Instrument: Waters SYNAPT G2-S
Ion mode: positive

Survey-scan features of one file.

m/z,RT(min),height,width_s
965.718,2.25,1.7e3,21
151.114,2.25,1.7e3,49
112.096,2.25,1.5e3,24
1097.797,2.25,1.5e3,26
678.475,2.30,2.7e3,61
475.365,2.30,1.7e3,23
651.468,2.30,1.7e3,58
481.296,2.35,1.8e3,46
325.271,2.35,1.8e3,52
121.040,2.40,3.0e3,370
719.946,2.40,1.5e3,35
836.590,2.48,2.5e3,29
374.327,2.48,1.6e3,26
590.423,2.53,1.6e3,44
623.889,2.53,1.6e3,46
727.951,2.58,1.8e3,20
133.101,2.63,1.8e3,159
740.463,2.63,1.8e3,44
689.425,2.63,1.7e3,75
152.989,2.63,1.6e3,67
828.516,2.68,2.6e3,29
301.215,2.68,2.4e3,21
104.071,2.68,2.2e3,145
288.251,2.68,2.0e3,37
249.185,2.68,1.8e3,67
371.055,2.68,1.6e3,26
790.558,2.74,3.9e3,21
225.179,2.74,2.0e3,154
193.159,2.74,1.8e3,29
277.216,2.74,1.6e3,29
407.337,2.74,1.5e3,40
328.176,2.79,1.7e3,96
1141.824,2.79,1.7e3,32
516.302,2.79,1.7e3,38
444.441,2.89,4.8e3,32
199.181,2.97,2.3e3,289
504.365,3.07,1.8e3,38
171.118,3.22,1.9e3,15
241.203,3.22,1.9e3,29
421.343,3.32,1.8e3,21
